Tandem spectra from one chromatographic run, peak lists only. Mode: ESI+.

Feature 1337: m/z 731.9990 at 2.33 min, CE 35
LOW ABUNDANCE (<5%): 55.990
LESS ABUNDANT (5-30%): 93.964 / 109.977 / 110.991 / 126.020 / 199.971 / 250.977 / 252.974 / 307.974 / 356.984 / 360.978
ABUNDANT (>30%): 91.967 / 108.993 / 197.974 / 303.980 / 305.978 / 358.981

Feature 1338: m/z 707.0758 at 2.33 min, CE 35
LESS ABUNDANT (5-30%): 88.064 / 110.091 / 162.132 / 195.244 / 249.125 / 270.785 / 307.281 / 339.276 / 484.412 / 615.403 / 617.216
ABUNDANT (>30%): 177.044 / 283.051 / 336.054

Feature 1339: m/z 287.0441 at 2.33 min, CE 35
ABUNDANT (>30%): 54.151 / 62.312 / 68.131 / 81.233 / 81.684 / 90.911 / 93.264 / 105.658 / 120.700 / 127.112 / 135.365 / 137.369 / 281.481

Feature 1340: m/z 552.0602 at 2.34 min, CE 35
ABUNDANT (>30%): 50.026 / 100.097 / 128.111 / 129.937 / 187.941 / 273.164 / 358.328 / 475.069

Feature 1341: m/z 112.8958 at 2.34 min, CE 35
LESS ABUNDANT (5-30%): 83.039 / 87.074
ABUNDANT (>30%): 112.896

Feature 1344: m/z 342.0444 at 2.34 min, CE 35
ABUNDANT (>30%): 52.860 / 52.942 / 55.123 / 59.411 / 63.625 / 69.825 / 70.065 / 118.833 / 140.579 / 173.547 / 229.155 / 237.459

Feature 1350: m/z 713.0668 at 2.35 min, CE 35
LESS ABUNDANT (5-30%): 88.064 / 128.041 / 211.207 / 232.045 / 235.918 / 259.907 / 285.858 / 336.906 / 376.983 / 699.246
ABUNDANT (>30%): 177.044 / 179.041 / 283.051 / 285.048 / 287.045 / 338.051 / 340.049

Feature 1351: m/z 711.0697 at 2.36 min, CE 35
LESS ABUNDANT (5-30%): 53.899 / 71.005 / 144.149 / 145.977 / 242.135 / 287.044 / 287.847 / 336.054 / 363.883
ABUNDANT (>30%): 88.064 / 177.044 / 179.041 / 283.050 / 285.048 / 338.052

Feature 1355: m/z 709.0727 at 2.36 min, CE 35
ABUNDANT (>30%): 112.896 / 176.887 / 177.044 / 283.050 / 285.048 / 549.311 / 590.713 / 590.861 / 608.439

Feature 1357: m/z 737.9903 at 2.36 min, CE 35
LESS ABUNDANT (5-30%): 75.874 / 135.965 / 177.112 / 201.967 / 270.314 / 439.929 / 484.434 / 532.521
ABUNDANT (>30%): 91.967 / 108.993 / 110.991 / 199.971 / 305.977 / 307.974 / 360.977 / 362.975 / 549.490

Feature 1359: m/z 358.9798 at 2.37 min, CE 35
LESS ABUNDANT (5-30%): 59.991 / 99.865 / 99.931 / 104.973 / 112.082 / 112.896 / 142.896 / 165.085 / 229.974 / 233.278 / 287.159 / 312.193
ABUNDANT (>30%): 88.022 / 116.053 / 358.982

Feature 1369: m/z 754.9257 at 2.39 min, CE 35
LESS ABUNDANT (5-30%): 130.907 / 134.861 / 275.900 / 334.680 / 377.913 / 383.906 / 556.203
ABUNDANT (>30%): 112.896 / 114.894 / 129.923 / 131.920 / 218.903 / 220.900 / 273.904 / 326.907 / 328.904 / 379.911 / 381.908

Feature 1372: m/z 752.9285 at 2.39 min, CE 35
LESS ABUNDANT (5-30%): 51.954 / 131.920 / 155.833 / 165.899 / 271.906 / 273.904 / 328.903 / 609.973
ABUNDANT (>30%): 112.896 / 114.893 / 129.923 / 218.903 / 220.899 / 324.910 / 326.907 / 377.914 / 379.910

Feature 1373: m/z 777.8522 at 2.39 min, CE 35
LESS ABUNDANT (5-30%): 112.896 / 190.823 / 244.787 / 275.302 / 294.832 / 296.831 / 347.837 / 351.831 / 404.835 / 438.213
ABUNDANT (>30%): 186.829 / 188.826 / 239.832 / 241.829 / 243.827 / 349.834 / 400.840 / 402.837

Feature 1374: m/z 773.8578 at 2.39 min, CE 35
LESS ABUNDANT (5-30%): 54.055 / 112.896 / 172.093 / 176.943 / 243.827 / 254.063 / 292.836 / 294.832 / 333.773 / 345.840 / 402.837
ABUNDANT (>30%): 186.829 / 188.826 / 239.832 / 241.829 / 347.836 / 398.842 / 400.839

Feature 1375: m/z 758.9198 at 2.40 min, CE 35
ABUNDANT (>30%): 85.077 / 112.896 / 129.923 / 131.920 / 136.967 / 220.900 / 299.062 / 369.763 / 379.289 / 381.909 / 383.904 / 504.779 / 569.882

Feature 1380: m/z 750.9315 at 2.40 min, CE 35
LESS ABUNDANT (5-30%): 93.921 / 110.881 / 114.893 / 133.171 / 220.900 / 271.906 / 304.154 / 404.479 / 468.207 / 495.703 / 637.220
ABUNDANT (>30%): 112.896 / 129.923 / 218.903 / 324.910 / 326.907 / 377.913 / 379.910

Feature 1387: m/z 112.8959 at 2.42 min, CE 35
LESS ABUNDANT (5-30%): 52.717 / 74.676 / 74.791
ABUNDANT (>30%): 112.896

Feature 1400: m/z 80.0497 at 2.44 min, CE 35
LOW ABUNDANCE (<5%): 53.039
ABUNDANT (>30%): 80.050

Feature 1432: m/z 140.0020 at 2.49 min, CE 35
ABUNDANT (>30%): 51.725 / 63.053 / 67.457 / 69.034 / 72.731 / 81.250 / 84.609 / 84.622

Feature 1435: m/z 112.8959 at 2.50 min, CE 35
LESS ABUNDANT (5-30%): 63.993 / 66.090 / 69.948 / 96.122 / 106.143
ABUNDANT (>30%): 112.896

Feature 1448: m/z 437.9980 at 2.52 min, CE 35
LESS ABUNDANT (5-30%): 75.077 / 110.064 / 114.893 / 121.872 / 133.158 / 170.907 / 194.174 / 241.078 / 361.818 / 402.023 / 409.408
ABUNDANT (>30%): 112.896 / 364.067

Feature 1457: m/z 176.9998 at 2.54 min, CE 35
LESS ABUNDANT (5-30%): 57.977 / 67.166 / 68.233 / 80.285 / 88.754 / 92.396 / 135.374 / 152.851
ABUNDANT (>30%): 136.062

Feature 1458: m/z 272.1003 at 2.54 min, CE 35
LOW ABUNDANCE (<5%): 58.065
ABUNDANT (>30%): 136.062

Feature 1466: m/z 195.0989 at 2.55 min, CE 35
ABUNDANT (>30%): 59.061

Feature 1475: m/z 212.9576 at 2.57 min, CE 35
ABUNDANT (>30%): 69.009 / 77.580 / 78.627 / 81.936 / 88.585 / 109.688 / 111.181 / 112.583 / 114.893 / 115.814 / 127.440 / 173.535 / 195.628

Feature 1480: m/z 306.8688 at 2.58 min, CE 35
LOW ABUNDANCE (<5%): 68.046 / 238.233
LESS ABUNDANT (5-30%): 149.024 / 219.174
ABUNDANT (>30%): 112.896

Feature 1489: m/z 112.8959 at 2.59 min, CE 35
LESS ABUNDANT (5-30%): 70.066 / 84.081 / 102.933
ABUNDANT (>30%): 112.896

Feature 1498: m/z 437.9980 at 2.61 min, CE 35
LESS ABUNDANT (5-30%): 50.930 / 121.042 / 146.038 / 206.206 / 271.073 / 306.220 / 402.023
ABUNDANT (>30%): 112.896 / 364.067

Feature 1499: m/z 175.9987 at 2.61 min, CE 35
ABUNDANT (>30%): 50.194 / 60.598 / 62.453 / 77.509 / 81.439 / 82.551 / 132.861 / 173.534

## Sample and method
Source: Vibrio cholerae
MS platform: Thermo Fusion Orbitrap
Genotype: wild type
Material: bacterial cells
Method: hilic pos
Strain: N16961 background
Sample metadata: sample source: Bacterial origin
Dataset: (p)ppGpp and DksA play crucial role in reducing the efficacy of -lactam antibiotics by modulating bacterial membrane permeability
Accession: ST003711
